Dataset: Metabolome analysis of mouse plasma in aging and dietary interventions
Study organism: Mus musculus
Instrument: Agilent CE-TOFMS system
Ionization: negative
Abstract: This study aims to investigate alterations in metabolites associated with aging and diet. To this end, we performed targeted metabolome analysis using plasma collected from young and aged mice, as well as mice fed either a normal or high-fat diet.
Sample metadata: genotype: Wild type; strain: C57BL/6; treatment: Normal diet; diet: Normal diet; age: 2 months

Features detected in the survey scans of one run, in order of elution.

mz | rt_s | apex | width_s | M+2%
94.015 | 672 | 4.6e3 | 28 | -
60.686 | 672 | 3.3e3 | 6 | -
121.226 | 672 | 2.2e3 | 6 | -
77.023 | 672 | 1.7e3 | 8 | -
60.468 | 673 | 4.4e3 | 5 | -
91.034 | 673 | 1.8e3 | 5 | -
106.021 | 673 | 1.8e3 | 11 | -
58.563 | 674 | 3.1e3 | 8 | -
120.823 | 674 | 2.8e3 | 8 | -
61.573 | 674 | 1.5e3 | 5 | -
92.761 | 674 | 1.3e3 | 3 | -
92.291 | 675 | 3.4e3 | 10 | -
92.314 | 675 | 3.2e3 | 10 | -
92.593 | 675 | 1.6e3 | 5 | -
62.964 | 676 | 1.7e3 | 7 | -
118.856 | 676 | 1.6e3 | 5 | -
121.791 | 676 | 1.4e3 | 6 | -
60.166 | 676 | 7.0e3 | 21 | -
60.745 | 676 | 3.0e3 | 3 | -
142.975 | 677 | 2.9e3 | 9 | -
129.966 | 677 | 2.4e3 | 6 | -
62.960 | 677 | 1.4e3 | 9 | -
60.184 | 678 | 6.9e3 | 9 | -
60.464 | 678 | 4.2e3 | 7 | -
61.089 | 678 | 3.2e3 | 7 | -
65.999 | 678 | 1.5e3 | 18 | -
131.036 | 679 | 1.9e3 | 3 | -
121.733 | 679 | 1.5e3 | 4 | -
121.855 | 679 | 1.4e3 | 7 | -
58.941 | 680 | 4.7e3 | 7 | -
194.989 | 680 | 2.8e3 | 5 | -
60.890 | 680 | 2.7e3 | 7 | -
61.144 | 680 | 2.6e3 | 7 | -
121.181 | 680 | 2.4e3 | 3 | -
58.784 | 681 | 4.4e3 | 6 | -
58.598 | 681 | 3.6e3 | 6 | -
62.028 | 681 | 2.3e3 | 13 | -
61.495 | 681 | 1.7e3 | 5 | -
344.976 | 681 | 1.5e3 | 17 | -
61.554 | 682 | 1.7e3 | 5 | -
121.573 | 682 | 1.6e3 | 7 | -
61.760 | 682 | 1.5e3 | 8 | -
60.754 | 683 | 3.0e3 | 4 | -
60.238 | 684 | 6.0e3 | 7 | -
60.129 | 684 | 9.0e3 | 6 | -
118.312 | 684 | 2.0e3 | 6 | -
118.831 | 684 | 1.6e3 | 9 | -
60.288 | 686 | 5.9e3 | 7 | -
61.272 | 686 | 2.2e3 | 5 | -
123.989 | 686 | 2.1e3 | 3 | -
118.932 | 686 | 1.7e3 | 5 | -
59.850 | 686 | 8.8e3 | 7 | -
118.349 | 686 | 1.9e3 | 6 | -
118.590 | 688 | 1.8e3 | 5 | -
194.984 | 688 | 2.8e3 | 9 | -
94.990 | 688 | 2.1e3 | 69 | -
120.677 | 689 | 3.1e3 | 5 | -
61.481 | 689 | 1.8e3 | 7 | -
118.552 | 689 | 1.7e3 | 6 | -
150.048 | 689 | 1.6e3 | 61 | -
682.030 | 689 | 1.4e3 | 6 | -
120.249 | 690 | 5.9e3 | 5 | -
92.738 | 690 | 1.3e3 | 6 | -
121.765 | 690 | 1.3e3 | 4 | -
61.089 | 690 | 3.2e3 | 8 | -
124.035 | 690 | 2.4e3 | 41 | -
144.995 | 691 | 2.2e3 | 11 | -
121.560 | 691 | 1.7e3 | 7 | -
60.790 | 692 | 3.0e3 | 11 | -
58.695 | 692 | 4.1e3 | 7 | -
121.252 | 692 | 2.1e3 | 3 | -
61.358 | 692 | 1.9e3 | 3 | -
121.862 | 692 | 1.4e3 | 7 | -
119.885 | 693 | 7.4e3 | 6 | -
106.025 | 694 | 2.1e3 | 15 | -
118.685 | 694 | 1.6e3 | 5 | -
72.995 | 694 | 1.4e3 | 68 | -
58.865 | 694 | 4.1e3 | 5 | -
120.536 | 694 | 3.8e3 | 5 | -
92.705 | 694 | 1.3e3 | 6 | -
123.992 | 695 | 1.9e3 | 4 | -
58.466 | 696 | 1.7e3 | 6 | -
119.841 | 696 | 8.1e3 | 5 | -
118.350 | 696 | 1.8e3 | 4 | -
62.103 | 698 | 1.3e3 | 8 | -
58.838 | 699 | 4.2e3 | 13 | -
77.022 | 700 | 1.5e3 | 8 | -
62.071 | 700 | 1.4e3 | 5 | -
62.031 | 702 | 2.6e3 | 5 | -
91.035 | 702 | 1.4e3 | 7 | -
60.872 | 702 | 2.9e3 | 7 | -
60.184 | 703 | 6.6e3 | 12 | -
123.993 | 703 | 1.7e3 | 19 | -
61.090 | 704 | 3.4e3 | 5 | -
121.227 | 704 | 2.2e3 | 5 | -
60.963 | 704 | 2.5e3 | 9 | -
120.357 | 706 | 4.6e3 | 5 | -
60.863 | 706 | 2.6e3 | 5 | -
121.450 | 706 | 1.9e3 | 4 | -
59.824 | 706 | 9.0e3 | 6 | -
60.482 | 707 | 4.1e3 | 5 | -
121.932 | 707 | 1.3e3 | 5 | -
61.185 | 708 | 3.0e3 | 7 | -
61.618 | 708 | 1.7e3 | 4 | -
121.573 | 708 | 1.6e3 | 5 | -
118.185 | 709 | 1.9e3 | 3 | -
60.881 | 710 | 2.6e3 | 7 | -
118.286 | 710 | 2.0e3 | 5 | -
60.166 | 710 | 6.8e3 | 17 | -
61.509 | 711 | 1.9e3 | 6 | -
60.129 | 712 | 9.0e3 | 9 | -
118.375 | 712 | 1.7e3 | 5 | -
61.090 | 712 | 4.6e3 | 9 | -
152.064 | 712 | 1.7e3 | 15 | -
121.663 | 712 | 1.5e3 | 5 | -
58.972 | 713 | 4.1e3 | 4 | -
60.890 | 713 | 2.7e3 | 5 | -
294.988 | 713 | 1.7e3 | 7 | -
682.015 | 714 | 3.8e3 | 15 | -
60.595 | 714 | 3.5e3 | 7 | -
61.591 | 714 | 1.8e3 | 9 | -
61.769 | 714 | 1.7e3 | 5 | -
61.527 | 714 | 2.0e3 | 7 | -
61.627 | 714 | 1.9e3 | 4 | -
120.926 | 715 | 2.3e3 | 6 | -
118.933 | 715 | 1.6e3 | 4 | -
60.627 | 716 | 3.6e3 | 9 | -
121.617 | 716 | 1.6e3 | 6 | -
118.958 | 716 | 1.6e3 | 5 | -
60.229 | 717 | 5.8e3 | 5 | -
92.162 | 717 | 5.7e3 | 11 | -
60.563 | 717 | 3.8e3 | 5 | -
194.988 | 717 | 2.8e3 | 12 | -
65.998 | 717 | 1.4e3 | 24 | -
121.932 | 717 | 1.3e3 | 6 | -
106.025 | 718 | 1.6e3 | 7 | -
60.121 | 718 | 9.0e3 | 6 | -
60.473 | 718 | 4.1e3 | 7 | -
120.996 | 718 | 2.3e3 | 6 | -
118.856 | 718 | 1.6e3 | 3 | -
120.721 | 719 | 2.9e3 | 5 | -
118.463 | 719 | 2.0e3 | 5 | -
118.508 | 719 | 2.0e3 | 5 | -
118.286 | 719 | 1.9e3 | 6 | -
118.546 | 719 | 1.9e3 | 9 | -
121.547 | 720 | 1.7e3 | 6 | -
61.801 | 720 | 1.5e3 | 5 | -
120.357 | 720 | 4.7e3 | 5 | -
121.445 | 721 | 1.7e3 | 5 | -
61.902 | 721 | 1.3e3 | 4 | -
152.059 | 722 | 1.8e3 | 15 | -
152.064 | 722 | 1.8e3 | 8 | -
194.988 | 723 | 2.9e3 | 11 | -
122.041 | 723 | 2.6e3 | 5 | -
60.962 | 723 | 2.5e3 | 6 | -
61.313 | 723 | 2.1e3 | 5 | -
121.868 | 723 | 1.4e3 | 5 | -
61.317 | 724 | 2.2e3 | 12 | -
394.977 | 724 | 1.5e3 | 148 | -
61.879 | 724 | 1.4e3 | 3 | -
120.172 | 724 | 7.1e3 | 22 | -
118.059 | 724 | 1.9e3 | 5 | -
61.345 | 725 | 2.1e3 | 7 | -
209.030 | 726 | 3.1e3 | 3 | -
64.988 | 726 | 1.4e3 | 3 | -
60.410 | 727 | 4.5e3 | 6 | -
92.162 | 728 | 5.8e3 | 7 | -
92.190 | 728 | 4.7e3 | 5 | -
61.094 | 728 | 3.1e3 | 5 | -
118.679 | 728 | 1.7e3 | 8 | -
120.210 | 728 | 6.0e3 | 5 | -
124.035 | 728 | 2.1e3 | 16 | -
118.907 | 729 | 1.5e3 | 5 | -
60.116 | 730 | 9.1e3 | 10 | -
92.269 | 730 | 3.5e3 | 9 | -
121.240 | 730 | 2.3e3 | 9 | -
61.682 | 730 | 1.5e3 | 6 | -
344.977 | 730 | 1.4e3 | 51 | -
121.349 | 731 | 1.9e3 | 4 | -
61.655 | 731 | 1.6e3 | 7 | -
60.387 | 732 | 4.8e3 | 8 | -
120.613 | 732 | 3.4e3 | 5 | -
60.890 | 732 | 2.6e3 | 8 | -
61.249 | 732 | 2.2e3 | 8 | -
59.891 | 732 | 8.2e3 | 6 | -
120.383 | 733 | 4.4e3 | 5 | -
92.291 | 734 | 3.5e3 | 7 | -
194.984 | 734 | 2.7e3 | 10 | -
118.882 | 734 | 1.8e3 | 5 | -
119.962 | 736 | 6.8e3 | 8 | -
61.856 | 736 | 1.3e3 | 5 | -
68.998 | 736 | 3.9e3 | 5 | -
58.642 | 736 | 3.8e3 | 4 | -
120.888 | 736 | 2.5e3 | 4 | -
61.394 | 736 | 2.0e3 | 7 | -
91.034 | 736 | 1.4e3 | 5 | -
60.486 | 738 | 4.0e3 | 6 | -
118.723 | 738 | 1.7e3 | 5 | -
60.166 | 739 | 6.9e3 | 37 | -
61.167 | 740 | 2.5e3 | 6 | -
134.047 | 740 | 2.4e3 | 7 | -
61.700 | 740 | 1.7e3 | 6 | -
60.532 | 741 | 3.8e3 | 5 | -
106.021 | 741 | 1.9e3 | 6 | -
62.070 | 742 | 1.4e3 | 5 | -
86.003 | 742 | 1.3e3 | 121 | -
118.691 | 742 | 1.7e3 | 5 | -
120.306 | 743 | 5.1e3 | 5 | -
134.043 | 743 | 2.9e3 | 119 | -
65.998 | 743 | 1.4e3 | 14 | -
60.392 | 744 | 4.7e3 | 5 | -
682.030 | 744 | 1.5e3 | 9 | -
92.615 | 744 | 1.7e3 | 6 | -
60.202 | 745 | 6.5e3 | 5 | -
60.296 | 746 | 5.4e3 | 5 | -
61.089 | 746 | 3.4e3 | 19 | -
92.336 | 746 | 3.0e3 | 8 | -
121.412 | 746 | 2.0e3 | 9 | -
62.158 | 746 | 1.3e3 | 6 | -
118.090 | 746 | 2.0e3 | 7 | -
121.855 | 746 | 1.4e3 | 14 | -
120.274 | 747 | 5.5e3 | 6 | -
92.683 | 747 | 1.5e3 | 6 | -
124.040 | 748 | 2.2e3 | 6 | -
61.500 | 748 | 1.7e3 | 3 | -
92.224 | 749 | 4.4e3 | 16 | -
118.053 | 749 | 1.9e3 | 13 | -
118.337 | 749 | 1.9e3 | 5 | -
92.649 | 749 | 1.5e3 | 6 | -
121.848 | 749 | 1.4e3 | 7 | -
118.799 | 750 | 1.7e3 | 7 | -
120.606 | 750 | 3.3e3 | 7 | -
194.988 | 750 | 3.0e3 | 19 | -
106.025 | 750 | 2.1e3 | 20 | -
118.400 | 750 | 1.8e3 | 11 | -
92.381 | 752 | 2.8e3 | 7 | -
121.881 | 752 | 1.4e3 | 4 | -
121.817 | 752 | 1.4e3 | 8 | -
58.860 | 753 | 4.2e3 | 5 | -
124.040 | 753 | 1.8e3 | 3 | -
118.539 | 754 | 1.7e3 | 8 | -
120.357 | 754 | 4.9e3 | 5 | -
118.438 | 754 | 2.0e3 | 5 | -
60.822 | 755 | 3.0e3 | 9 | -
122.037 | 755 | 2.7e3 | 5 | -
121.329 | 755 | 1.9e3 | 6 | -
150.048 | 756 | 1.7e3 | 49 | -
106.021 | 756 | 1.7e3 | 7 | -
60.373 | 757 | 4.7e3 | 6 | -
118.090 | 757 | 2.0e3 | 5 | -
60.885 | 758 | 2.5e3 | 5 | -
65.998 | 758 | 1.5e3 | 5 | -
120.638 | 759 | 3.3e3 | 5 | -
77.022 | 759 | 2.0e3 | 11 | -
61.162 | 760 | 2.4e3 | 7 | -
119.987 | 760 | 6.5e3 | 12 | -
61.226 | 760 | 2.2e3 | 5 | -
92.196 | 761 | 5.5e3 | 7 | -
122.041 | 761 | 2.8e3 | 6 | -
61.828 | 761 | 1.4e3 | 3 | -
92.313 | 762 | 3.4e3 | 6 | -
61.509 | 762 | 1.8e3 | 6 | -
118.679 | 762 | 1.7e3 | 7 | -
168.992 | 762 | 1.5e3 | 3 | -
119.821 | 763 | 8.5e3 | 7 | -
120.548 | 763 | 3.7e3 | 7 | -
94.990 | 763 | 2.0e3 | 9 | -
152.059 | 764 | 1.9e3 | 49 | -
123.989 | 764 | 2.1e3 | 15 | -
60.184 | 765 | 6.6e3 | 6 | -
121.431 | 765 | 1.7e3 | 10 | -
120.997 | 766 | 2.5e3 | 3 | -
118.830 | 766 | 1.8e3 | 7 | -
92.627 | 766 | 1.5e3 | 4 | -
60.116 | 766 | 8.7e3 | 7 | -
120.907 | 767 | 2.4e3 | 4 | -
682.025 | 767 | 1.5e3 | 29 | -
59.868 | 768 | 8.9e3 | 3 | -
120.529 | 768 | 3.8e3 | 5 | -
294.981 | 768 | 2.0e3 | 166 | -
118.172 | 768 | 1.9e3 | 5 | -
58.802 | 768 | 4.2e3 | 5 | -
94.988 | 768 | 2.1e3 | 3 | -
124.035 | 768 | 2.1e3 | 11 | -
75.980 | 769 | 2.5e3 | 189 | -
61.354 | 770 | 1.9e3 | 5 | -
92.162 | 771 | 5.7e3 | 6 | -
58.874 | 771 | 4.1e3 | 9 | -
120.173 | 771 | 7.1e3 | 4 | -
60.206 | 772 | 6.2e3 | 7 | -
118.678 | 772 | 1.7e3 | 3 | -
61.682 | 773 | 1.6e3 | 6 | -
91.004 | 774 | 4.5e3 | 106 | -
119.911 | 775 | 7.1e3 | 5 | -
60.672 | 775 | 3.4e3 | 14 | -
60.708 | 775 | 3.1e3 | 7 | -
77.022 | 775 | 1.3e3 | 16 | -
92.224 | 775 | 4.1e3 | 5 | -
118.432 | 777 | 1.9e3 | 9 | -
121.624 | 777 | 1.5e3 | 4 | -
60.121 | 777 | 8.7e3 | 5 | -
59.949 | 777 | 7.5e3 | 9 | -
94.016 | 777 | 4.6e3 | 187 | -
118.229 | 777 | 1.9e3 | 7 | -
60.767 | 778 | 2.9e3 | 7 | -
59.841 | 779 | 9.1e3 | 4 | -
60.554 | 779 | 4.0e3 | 6 | -
123.993 | 779 | 1.9e3 | 39 | -
60.872 | 780 | 2.6e3 | 7 | -
59.877 | 781 | 8.3e3 | 7 | -
61.664 | 781 | 1.6e3 | 5 | -
119.988 | 782 | 6.2e3 | 7 | -
120.498 | 783 | 3.9e3 | 7 | -
60.899 | 783 | 2.7e3 | 5 | -
120.888 | 783 | 2.6e3 | 10 | -
144.995 | 783 | 2.5e3 | 97 | -
118.267 | 783 | 2.0e3 | 11 | -
60.573 | 783 | 3.6e3 | 5 | -
61.431 | 783 | 1.8e3 | 7 | -
61.404 | 784 | 1.9e3 | 9 | -
60.116 | 785 | 9.1e3 | 6 | -
60.166 | 785 | 6.7e3 | 5 | -
60.954 | 785 | 2.5e3 | 5 | -
61.893 | 785 | 1.3e3 | 5 | -
60.287 | 785 | 5.5e3 | 5 | -
120.523 | 785 | 3.7e3 | 5 | -
94.992 | 786 | 2.0e3 | 27 | -
106.021 | 786 | 1.8e3 | 19 | -
61.824 | 786 | 1.4e3 | 6 | -
92.515 | 787 | 1.8e3 | 5 | -
118.806 | 787 | 1.5e3 | 13 | -
92.542 | 787 | 1.9e3 | 7 | -
119.974 | 789 | 6.2e3 | 4 | -
122.036 | 789 | 2.6e3 | 5 | -
121.368 | 789 | 2.0e3 | 11 | -
62.122 | 789 | 1.4e3 | 6 | -
58.918 | 790 | 4.0e3 | 7 | -
61.746 | 790 | 1.6e3 | 6 | -
120.574 | 791 | 3.6e3 | 9 | -
121.143 | 791 | 2.6e3 | 7 | -
194.988 | 791 | 2.5e3 | 15 | -
118.362 | 791 | 1.8e3 | 4 | -
120.370 | 791 | 4.7e3 | 9 | -
60.518 | 793 | 3.9e3 | 5 | -
120.511 | 793 | 3.8e3 | 3 | -
61.267 | 793 | 2.1e3 | 7 | -
72.995 | 793 | 1.5e3 | 134 | -
60.582 | 793 | 3.5e3 | 3 | -
118.299 | 793 | 1.9e3 | 9 | -
121.175 | 794 | 2.3e3 | 6 | -
61.235 | 794 | 2.2e3 | 5 | -
119.988 | 795 | 6.1e3 | 5 | -
121.650 | 795 | 1.6e3 | 7 | -
124.035 | 795 | 2.1e3 | 12 | -
152.059 | 795 | 1.7e3 | 35 | -
60.401 | 796 | 4.5e3 | 5 | -
120.894 | 796 | 2.4e3 | 7 | -
118.034 | 796 | 1.9e3 | 4 | -
61.417 | 796 | 1.9e3 | 5 | -
118.958 | 796 | 1.5e3 | 6 | -
121.708 | 796 | 1.5e3 | 6 | -
121.220 | 797 | 2.3e3 | 4 | -
61.299 | 797 | 2.0e3 | 5 | -
118.407 | 797 | 1.9e3 | 7 | -
118.463 | 797 | 1.8e3 | 9 | -
118.927 | 797 | 1.7e3 | 11 | -
118.717 | 797 | 1.6e3 | 11 | -
61.892 | 797 | 1.4e3 | 9 | -
61.957 | 797 | 1.3e3 | 5 | -
58.598 | 797 | 3.4e3 | 7 | -
58.483 | 797 | 1.9e3 | 7 | -
118.932 | 797 | 1.6e3 | 8 | -
344.977 | 797 | 1.5e3 | 65 | -
61.090 | 798 | 3.0e3 | 3 | -
61.764 | 798 | 1.4e3 | 3 | -
666.025 | 798 | 1.4e3 | 104 | -
61.869 | 801 | 1.3e3 | 5 | -
58.882 | 801 | 4.0e3 | 5 | -
60.573 | 801 | 3.7e3 | 6 | -
61.322 | 801 | 2.1e3 | 7 | -
61.345 | 801 | 1.9e3 | 6 | -
77.996 | 802 | 4.6e3 | 480 | -
92.291 | 802 | 3.7e3 | 9 | -
92.448 | 802 | 2.5e3 | 7 | -
137.047 | 802 | 2.0e3 | 106 | -
118.438 | 802 | 1.9e3 | 11 | -
682.021 | 802 | 1.4e3 | 19 | -
60.152 | 803 | 7.1e3 | 6 | -
92.162 | 803 | 5.5e3 | 4 | -
194.984 | 803 | 2.8e3 | 21 | -
60.166 | 803 | 6.6e3 | 7 | -
60.428 | 803 | 4.3e3 | 5 | -
60.112 | 804 | 8.8e3 | 7 | -
58.967 | 804 | 4.2e3 | 4 | -
120.869 | 804 | 2.6e3 | 5 | -
120.951 | 805 | 2.5e3 | 7 | -
61.719 | 805 | 1.6e3 | 7 | -
62.085 | 805 | 1.3e3 | 3 | -
60.184 | 806 | 6.8e3 | 13 | -
61.190 | 807 | 2.4e3 | 7 | -
